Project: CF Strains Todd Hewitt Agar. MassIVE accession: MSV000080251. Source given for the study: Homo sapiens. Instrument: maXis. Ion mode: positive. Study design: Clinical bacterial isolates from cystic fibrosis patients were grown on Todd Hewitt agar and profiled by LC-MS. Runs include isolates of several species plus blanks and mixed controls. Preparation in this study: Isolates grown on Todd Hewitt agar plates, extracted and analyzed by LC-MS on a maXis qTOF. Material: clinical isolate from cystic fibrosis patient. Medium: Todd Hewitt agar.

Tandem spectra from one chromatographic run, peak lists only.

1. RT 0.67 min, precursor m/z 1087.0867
peak_list:
- [922.009, 1000]
- [923.015, 243]
- [166.088, 172]
- [924.028, 125]
- [359.136, 60]
- [230.116, 56]
- [550.191, 50]
- [460.152, 49]
- [167.090, 48]
- [428.203, 48]
- [924.140, 47]
- [241.119, 47]
- [708.259, 47]
- [95.038, 46]

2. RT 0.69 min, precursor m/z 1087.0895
peak_list:
- [922.012, 1000]
- [923.008, 294]
- [166.086, 123]
- [924.008, 66]
- [358.157, 58]
- [958.189, 55]
- [494.213, 50]
- [71.027, 49]
- [167.089, 49]
- [722.129, 49]
- [599.235, 37]
- [120.078, 33]

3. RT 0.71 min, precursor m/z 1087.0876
peak_list:
- [922.011, 1000]
- [166.086, 222]
- [923.016, 197]
- [922.132, 93]
- [120.079, 89]
- [923.106, 70]
- [924.018, 58]
- [326.131, 49]
- [156.079, 45]
- [922.819, 44]
- [266.122, 43]
- [166.113, 40]
- [921.891, 32]
- [419.210, 30]

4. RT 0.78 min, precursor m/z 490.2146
peak_list:
- [203.102, 1000]
- [217.083, 433]
- [189.087, 328]
- [171.076, 199]
- [204.104, 140]
- [229.155, 133]
- [166.083, 101]
- [106.052, 86]
- [274.138, 85]
- [242.113, 78]
- [156.080, 77]
- [129.065, 71]
- [153.064, 69]
- [294.147, 65]

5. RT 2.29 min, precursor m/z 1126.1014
peak_list:
- [205.098, 1000]
- [188.069, 999]
- [944.017, 170]
- [922.005, 167]
- [203.053, 166]
- [146.058, 143]
- [211.141, 101]
- [206.098, 99]
- [922.999, 97]
- [144.088, 95]
- [147.125, 89]
- [107.139, 87]
- [205.036, 81]
- [611.293, 76]

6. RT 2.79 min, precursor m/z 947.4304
peak_list:
- [947.430, 1000]
- [731.317, 484]
- [713.313, 290]
- [603.296, 256]
- [472.243, 235]
- [543.231, 199]
- [732.325, 198]
- [494.211, 190]
- [456.217, 173]
- [227.102, 141]
- [493.231, 141]
- [615.273, 141]
- [483.240, 132]
- [552.222, 132]

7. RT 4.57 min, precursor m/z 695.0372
peak_list:
- [360.191, 1000]
- [361.196, 392]
- [173.130, 384]
- [201.123, 292]
- [263.135, 239]
- [627.990, 232]
- [226.119, 225]
- [628.327, 211]
- [628.664, 138]
- [245.115, 135]
- [693.354, 129]
- [198.123, 126]
- [227.114, 115]
- [86.098, 109]

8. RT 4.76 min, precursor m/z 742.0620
peak_list:
- [200.140, 1000]
- [228.134, 531]
- [183.111, 368]
- [229.154, 292]
- [666.023, 251]
- [201.118, 240]
- [474.754, 235]
- [202.148, 208]
- [667.038, 182]
- [407.144, 177]
- [666.370, 177]
- [325.190, 170]
- [535.224, 166]
- [642.337, 159]

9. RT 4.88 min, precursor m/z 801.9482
peak_list:
- [360.191, 1000]
- [361.201, 258]
- [166.090, 208]
- [362.235, 192]
- [317.257, 170]
- [263.169, 163]
- [277.162, 154]
- [618.742, 140]
- [270.969, 131]
- [365.219, 131]
- [385.183, 131]
- [226.085, 127]
- [408.272, 127]
- [201.217, 124]

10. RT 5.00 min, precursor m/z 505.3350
peak_list:
- [505.332, 1000]
- [476.100, 191]
- [82.075, 189]
- [331.050, 162]
- [245.040, 151]
- [240.993, 145]
- [438.021, 143]
- [372.001, 141]
- [116.071, 139]
- [357.202, 137]
- [413.264, 137]
- [417.088, 135]
- [128.118, 129]
- [428.158, 127]

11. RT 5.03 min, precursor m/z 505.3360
peak_list:
- [505.333, 1000]
- [277.994, 195]
- [300.972, 188]
- [167.970, 178]
- [366.710, 176]
- [286.978, 173]
- [143.014, 169]
- [205.070, 161]
- [117.069, 159]
- [335.030, 154]
- [263.137, 152]
- [282.988, 149]
- [387.700, 149]
- [399.658, 142]

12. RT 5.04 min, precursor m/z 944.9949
peak_list:
- [945.000, 1000]
- [720.742, 967]
- [135.006, 957]
- [344.176, 750]
- [903.746, 750]
- [395.176, 739]
- [701.784, 739]
- [696.627, 728]
- [845.967, 685]
- [419.336, 630]
- [401.003, 620]
- [687.637, 620]
- [474.965, 609]
- [234.112, 598]

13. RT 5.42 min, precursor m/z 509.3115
peak_list:
- [266.151, 1000]
- [267.155, 260]
- [264.139, 228]
- [284.158, 92]
- [249.024, 83]
- [265.136, 75]
- [123.092, 45]
- [112.986, 42]
- [172.836, 42]
- [300.988, 40]
- [173.087, 39]
- [254.749, 39]
- [89.959, 38]
- [132.015, 38]

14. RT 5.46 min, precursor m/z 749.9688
peak_list:
- [266.152, 1000]
- [509.312, 327]
- [267.154, 134]
- [506.299, 99]
- [506.803, 75]
- [510.312, 72]
- [507.295, 62]
- [393.725, 40]
- [265.143, 37]
- [264.135, 32]
- [395.239, 32]

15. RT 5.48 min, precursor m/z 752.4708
peak_list:
- [266.152, 1000]
- [267.155, 193]
- [509.312, 122]
- [284.163, 56]
- [265.140, 43]
- [268.153, 38]
- [86.958, 36]
- [178.086, 36]
- [393.725, 33]
- [548.942, 33]
- [183.157, 31]
- [450.422, 31]
- [235.049, 31]

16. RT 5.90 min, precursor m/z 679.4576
peak_list:
- [679.460, 1000]
- [196.839, 94]
- [453.177, 90]
- [543.873, 77]
- [234.148, 75]
- [465.005, 74]
- [457.402, 73]
- [130.996, 72]
- [151.008, 72]
- [247.067, 72]
- [328.138, 70]
- [192.992, 65]
- [240.906, 65]
- [271.080, 65]

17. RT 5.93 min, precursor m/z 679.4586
peak_list:
- [679.461, 1000]
- [100.949, 143]
- [362.902, 141]
- [191.037, 128]
- [522.924, 128]
- [170.056, 126]
- [427.048, 126]
- [526.969, 118]
- [337.020, 112]
- [514.972, 109]
- [364.957, 107]
- [100.989, 105]
- [130.997, 105]
- [413.891, 105]

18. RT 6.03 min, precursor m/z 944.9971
peak_list:
- [685.730, 1000]
- [601.532, 985]
- [944.995, 970]
- [928.953, 941]
- [852.617, 926]
- [181.115, 897]
- [352.227, 897]
- [687.485, 838]
- [218.912, 823]
- [166.985, 808]
- [786.334, 808]
- [836.902, 779]
- [180.074, 750]
- [349.207, 750]

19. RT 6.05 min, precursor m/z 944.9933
peak_list:
- [944.987, 1000]
- [207.085, 725]
- [230.953, 676]
- [411.919, 647]
- [780.936, 647]
- [131.001, 608]
- [703.748, 598]
- [134.997, 579]
- [579.055, 549]
- [151.005, 539]
- [341.181, 539]
- [359.140, 510]
- [590.752, 500]
- [753.822, 490]

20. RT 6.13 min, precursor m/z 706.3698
peak_list:
- [437.191, 1000]
- [438.195, 309]
- [437.270, 101]
- [288.191, 90]
- [439.203, 86]
- [232.942, 66]
- [375.125, 57]
- [438.244, 57]
- [589.023, 57]
- [557.043, 56]
- [508.985, 55]
- [211.944, 54]
- [159.101, 53]
- [414.311, 53]

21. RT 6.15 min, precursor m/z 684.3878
peak_list:
- [270.185, 1000]
- [271.189, 174]
- [437.197, 103]
- [272.195, 49]
- [270.241, 45]

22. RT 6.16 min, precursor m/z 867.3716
peak_list:
- [453.166, 1000]
- [454.170, 172]
- [455.164, 147]
- [456.181, 73]
- [437.194, 60]
- [320.121, 50]
- [457.219, 43]
- [265.234, 40]
- [453.266, 40]
- [438.190, 39]
- [561.048, 37]
- [274.973, 37]
- [275.045, 37]
- [445.965, 37]

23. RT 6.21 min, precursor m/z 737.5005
peak_list:
- [737.498, 1000]
- [437.192, 446]
- [438.195, 150]
- [557.114, 114]
- [452.120, 95]
- [365.915, 93]
- [325.152, 92]
- [117.065, 88]
- [151.013, 88]
- [439.219, 85]
- [577.506, 84]
- [157.139, 82]
- [135.001, 81]
- [365.208, 80]

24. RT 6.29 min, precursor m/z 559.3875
peak_list:
- [272.201, 1000]
- [288.195, 797]
- [270.186, 247]
- [273.205, 216]
- [289.196, 137]
- [292.165, 112]
- [285.205, 92]
- [294.182, 76]
- [271.194, 71]
- [159.067, 51]
- [272.253, 48]
- [284.198, 48]
- [376.000, 41]
- [271.886, 34]

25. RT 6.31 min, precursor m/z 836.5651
peak_list:
- [294.183, 1000]
- [292.168, 405]
- [295.183, 309]
- [565.371, 192]
- [293.170, 181]
- [312.195, 139]
- [288.194, 74]
- [294.854, 59]
- [212.159, 54]
- [161.013, 53]
- [243.862, 53]
- [562.858, 52]
- [135.848, 50]
- [180.066, 50]

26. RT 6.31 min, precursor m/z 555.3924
peak_list:
- [288.194, 1000]
- [270.182, 735]
- [272.202, 646]
- [284.202, 547]
- [271.192, 287]
- [285.201, 173]
- [252.938, 108]
- [420.921, 106]
- [317.010, 97]
- [289.205, 95]
- [345.192, 94]
- [188.960, 92]
- [413.260, 92]
- [159.067, 90]

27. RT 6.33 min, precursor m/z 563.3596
peak_list:
- [294.185, 1000]
- [292.165, 495]
- [288.193, 294]
- [295.189, 171]
- [273.209, 160]
- [274.204, 160]
- [272.202, 153]
- [288.110, 153]
- [289.198, 153]
- [295.244, 129]
- [181.091, 116]
- [310.170, 116]
- [480.230, 115]
- [265.179, 111]

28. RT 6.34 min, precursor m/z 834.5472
peak_list:
- [294.183, 1000]
- [292.165, 538]
- [295.182, 196]
- [293.171, 193]
- [288.197, 92]
- [565.381, 92]
- [260.217, 77]
- [295.239, 77]
- [310.177, 71]
- [440.762, 69]
- [634.980, 69]
- [271.194, 67]
- [566.365, 65]
- [564.354, 64]

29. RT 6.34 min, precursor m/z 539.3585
peak_list:
- [272.201, 1000]
- [270.186, 747]
- [271.189, 135]
- [273.205, 78]

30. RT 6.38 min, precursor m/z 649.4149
peak_list:
- [649.412, 1000]
- [540.933, 140]
- [491.998, 131]
- [135.038, 129]
- [389.946, 129]
- [128.952, 118]
- [474.068, 118]
- [378.226, 114]
- [497.968, 114]
- [503.980, 108]
- [646.020, 106]
- [646.364, 106]
- [198.124, 104]
- [294.179, 104]

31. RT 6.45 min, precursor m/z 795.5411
peak_list:
- [795.544, 1000]
- [201.121, 123]
- [527.818, 111]
- [577.062, 109]
- [284.183, 103]
- [177.146, 99]
- [684.476, 98]
- [379.233, 96]
- [644.975, 96]
- [700.736, 93]
- [408.923, 91]
- [446.818, 89]
- [347.308, 81]
- [792.277, 81]

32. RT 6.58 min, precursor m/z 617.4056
peak_list:
- [320.198, 1000]
- [321.198, 201]
- [313.270, 125]
- [298.219, 88]
- [505.194, 87]
- [85.100, 83]
- [289.029, 82]
- [95.083, 79]
- [140.086, 75]
- [178.955, 75]
- [216.969, 75]
- [239.025, 74]
- [269.094, 74]
- [131.003, 72]

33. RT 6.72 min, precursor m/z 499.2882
peak_list:
- [499.284, 1000]
- [329.158, 383]
- [354.232, 266]
- [437.203, 223]
- [187.056, 195]
- [243.108, 171]
- [183.100, 167]
- [476.194, 167]
- [184.108, 158]
- [79.923, 151]
- [353.233, 151]
- [209.130, 147]
- [164.929, 132]
- [284.183, 130]

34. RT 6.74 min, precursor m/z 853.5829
peak_list:
- [853.587, 1000]
- [809.022, 228]
- [469.259, 153]
- [117.082, 142]
- [808.002, 138]
- [628.976, 136]
- [210.976, 134]
- [611.328, 131]
- [756.155, 129]
- [216.115, 127]
- [325.697, 123]
- [850.210, 123]
- [813.405, 121]
- [213.121, 114]

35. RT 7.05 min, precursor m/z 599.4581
peak_list:
- [300.232, 1000]
- [298.217, 348]
- [301.235, 237]
- [299.217, 117]
- [300.280, 112]
- [108.875, 57]
- [101.107, 55]
- [301.280, 51]
- [269.003, 49]
- [352.786, 48]
- [452.061, 47]
- [80.877, 46]
- [465.232, 44]
- [294.991, 43]

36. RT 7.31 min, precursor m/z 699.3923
peak_list:
- [699.391, 1000]
- [407.277, 742]
- [503.248, 426]
- [315.106, 409]
- [408.275, 317]
- [554.338, 314]
- [553.332, 211]
- [407.353, 133]
- [289.016, 124]
- [87.047, 114]
- [187.095, 112]
- [305.055, 109]
- [148.059, 107]
- [198.021, 106]

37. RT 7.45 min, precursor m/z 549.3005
peak_list:
- [379.170, 1000]
- [380.171, 249]
- [233.112, 180]
- [549.302, 156]
- [381.169, 106]
- [377.080, 77]
- [104.994, 76]
- [385.222, 74]
- [78.073, 70]
- [314.121, 69]
- [263.095, 68]
- [221.931, 66]
- [261.203, 66]
- [131.992, 65]

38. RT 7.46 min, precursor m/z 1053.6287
peak_list:
- [549.300, 1000]
- [550.301, 255]
- [527.340, 141]
- [551.308, 128]
- [544.303, 125]
- [543.299, 107]
- [293.181, 98]
- [1049.611, 92]
- [329.183, 81]
- [548.789, 81]
- [553.320, 81]
- [552.321, 80]
- [370.148, 78]
- [410.183, 78]

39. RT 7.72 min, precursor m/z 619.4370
peak_list:
- [619.442, 1000]
- [617.047, 159]
- [340.011, 153]
- [278.876, 149]
- [395.085, 149]
- [559.218, 144]
- [120.085, 142]
- [335.791, 134]
- [395.113, 134]
- [293.000, 131]
- [160.912, 125]
- [489.173, 119]
- [142.948, 116]
- [176.068, 114]

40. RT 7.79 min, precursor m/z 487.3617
peak_list:
- [487.359, 1000]
- [118.924, 141]
- [179.072, 131]
- [223.058, 121]
- [393.652, 112]
- [283.112, 106]
- [306.257, 104]
- [467.430, 91]
- [138.130, 89]
- [471.250, 79]
- [317.254, 77]
- [329.179, 75]
- [397.265, 73]
- [363.008, 69]

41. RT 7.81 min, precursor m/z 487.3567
peak_list:
- [487.358, 1000]
- [374.821, 125]
- [304.864, 117]
- [179.040, 115]
- [410.899, 115]
- [362.277, 113]
- [175.030, 110]
- [241.113, 110]
- [351.249, 108]
- [129.056, 100]
- [332.952, 98]
- [475.523, 98]
- [131.007, 91]
- [164.923, 89]

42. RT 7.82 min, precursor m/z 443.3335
peak_list:
- [443.332, 1000]
- [340.325, 113]
- [341.317, 111]
- [309.148, 104]
- [271.188, 99]
- [131.005, 96]
- [157.087, 93]
- [260.855, 92]
- [139.017, 90]
- [158.085, 89]
- [179.109, 87]
- [102.089, 83]
- [149.021, 83]
- [151.010, 80]

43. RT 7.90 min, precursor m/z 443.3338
peak_list:
- [443.334, 1000]
- [233.106, 179]
- [248.150, 159]
- [225.028, 151]
- [102.097, 136]
- [123.114, 128]
- [380.306, 115]
- [142.947, 113]
- [301.124, 111]
- [270.230, 109]
- [283.276, 107]
- [353.235, 101]
- [295.869, 99]
- [366.966, 97]

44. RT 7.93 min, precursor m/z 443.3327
peak_list:
- [443.333, 1000]
- [353.183, 180]
- [285.270, 147]
- [278.319, 145]
- [130.083, 143]
- [441.414, 129]
- [235.156, 122]
- [277.136, 120]
- [265.889, 111]
- [233.118, 101]
- [258.179, 97]
- [171.118, 88]
- [235.180, 88]
- [280.346, 83]

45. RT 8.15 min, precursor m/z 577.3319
peak_list:
- [379.168, 1000]
- [407.199, 635]
- [104.994, 215]
- [577.334, 213]
- [233.113, 209]
- [575.417, 197]
- [408.208, 194]
- [380.173, 183]
- [261.146, 108]
- [291.278, 88]
- [143.118, 84]
- [347.049, 81]
- [560.489, 79]
- [182.083, 76]

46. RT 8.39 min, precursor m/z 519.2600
peak_list:
- [519.259, 1000]
- [364.173, 235]
- [251.044, 184]
- [245.080, 151]
- [307.113, 140]
- [363.172, 134]
- [112.993, 130]
- [253.182, 123]
- [517.293, 123]
- [354.304, 117]
- [445.248, 117]
- [170.967, 112]
- [517.360, 106]
- [471.298, 104]

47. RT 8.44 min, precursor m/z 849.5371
peak_list:
- [519.260, 1000]
- [520.263, 381]
- [807.996, 221]
- [485.165, 152]
- [574.320, 137]
- [104.920, 133]
- [239.246, 131]
- [537.052, 131]
- [276.938, 129]
- [497.284, 125]
- [350.754, 121]
- [161.026, 119]
- [212.263, 119]
- [719.461, 117]

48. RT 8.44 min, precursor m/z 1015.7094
peak_list:
- [685.430, 1000]
- [686.436, 703]
- [687.445, 266]
- [685.511, 140]
- [681.193, 132]
- [686.506, 124]
- [668.196, 120]
- [318.938, 110]
- [519.292, 108]
- [685.209, 108]
- [685.303, 108]
- [719.029, 106]
- [552.301, 104]
- [685.245, 102]

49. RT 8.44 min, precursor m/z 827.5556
peak_list:
- [497.279, 1000]
- [498.280, 243]
- [353.264, 227]
- [497.342, 225]
- [577.521, 172]
- [354.267, 166]
- [575.496, 150]
- [165.921, 142]
- [499.286, 130]
- [270.949, 128]
- [526.454, 126]
- [714.846, 121]
- [355.315, 119]
- [576.518, 111]

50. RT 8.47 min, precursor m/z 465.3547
peak_list:
- [465.354, 1000]
- [353.230, 127]
- [237.111, 84]
- [368.353, 74]
- [175.033, 59]
- [353.309, 54]
- [92.041, 53]
- [116.108, 49]
- [311.288, 49]
- [84.085, 48]
- [102.093, 48]
- [240.909, 48]
- [167.999, 46]
- [328.321, 46]

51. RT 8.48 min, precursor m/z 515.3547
peak_list:
- [515.358, 1000]
- [101.063, 271]
- [183.941, 217]
- [307.109, 214]
- [109.107, 203]
- [417.372, 171]
- [242.845, 169]
- [495.244, 166]
- [185.042, 163]
- [274.340, 163]
- [403.350, 160]
- [302.982, 157]
- [346.179, 151]
- [418.266, 143]

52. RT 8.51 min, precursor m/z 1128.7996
peak_list:
- [465.356, 1000]
- [466.360, 359]
- [467.361, 127]
- [379.016, 73]
- [466.430, 68]
- [298.858, 67]
- [579.539, 66]
- [465.435, 65]
- [466.481, 64]
- [312.685, 59]
- [223.061, 54]
- [465.297, 54]
- [718.939, 54]
- [500.941, 53]

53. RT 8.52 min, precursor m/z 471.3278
peak_list:
- [471.331, 1000]
- [363.168, 240]
- [307.109, 231]
- [368.347, 193]
- [110.073, 164]
- [251.045, 157]
- [319.165, 129]
- [468.441, 129]
- [140.067, 124]
- [456.314, 122]
- [155.036, 117]
- [369.344, 115]
- [370.676, 113]
- [410.086, 104]

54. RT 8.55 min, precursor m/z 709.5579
peak_list:
- [379.281, 1000]
- [353.267, 316]
- [380.285, 246]
- [355.274, 137]
- [134.982, 86]
- [354.270, 84]
- [565.512, 74]
- [361.653, 68]
- [353.336, 62]
- [188.007, 59]
- [321.171, 57]
- [334.914, 57]
- [381.296, 57]
- [379.342, 52]

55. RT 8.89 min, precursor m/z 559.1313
peak_list:
- [559.129, 1000]
- [199.169, 195]
- [181.159, 188]
- [226.073, 103]
- [171.144, 98]
- [144.083, 78]
- [213.113, 78]
- [189.146, 77]
- [416.345, 74]
- [521.335, 71]
- [485.380, 70]
- [153.121, 68]
- [359.170, 67]
- [326.264, 63]

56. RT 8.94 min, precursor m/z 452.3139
peak_list:
- [109.101, 1000]
- [433.253, 810]
- [301.158, 798]
- [449.284, 747]
- [147.007, 734]
- [411.246, 734]
- [123.118, 722]
- [188.067, 696]
- [351.268, 683]
- [102.077, 658]
- [196.984, 646]
- [251.864, 633]
- [129.074, 607]
- [284.287, 607]

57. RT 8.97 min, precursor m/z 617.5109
peak_list:
- [617.509, 1000]
- [615.575, 494]
- [301.217, 265]
- [252.231, 169]
- [296.115, 169]
- [359.219, 157]
- [599.418, 157]
- [431.191, 153]
- [147.115, 144]
- [614.266, 140]
- [240.891, 138]
- [359.159, 138]
- [163.080, 136]
- [453.198, 133]

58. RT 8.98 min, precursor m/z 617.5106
peak_list:
- [617.510, 1000]
- [615.580, 317]
- [230.144, 249]
- [301.212, 155]
- [132.983, 146]
- [288.188, 144]
- [185.080, 142]
- [224.864, 142]
- [348.294, 140]
- [615.631, 140]
- [202.030, 138]
- [268.960, 135]
- [304.201, 135]
- [531.336, 135]

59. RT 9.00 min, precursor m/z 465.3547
peak_list:
- [465.352, 1000]
- [117.089, 213]
- [323.123, 201]
- [155.145, 180]
- [173.147, 172]
- [132.988, 163]
- [286.840, 160]
- [447.877, 160]
- [457.436, 142]
- [284.810, 139]
- [94.079, 136]
- [187.060, 136]
- [355.978, 133]
- [268.188, 130]

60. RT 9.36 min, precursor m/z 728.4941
peak_list:
- [685.437, 1000]
- [686.437, 565]
- [591.533, 182]
- [728.498, 126]
- [687.440, 122]
- [291.218, 59]
- [215.146, 50]
- [578.175, 43]
- [282.286, 41]
- [447.293, 41]
- [240.839, 39]
- [138.921, 38]
- [205.042, 38]
- [395.745, 38]
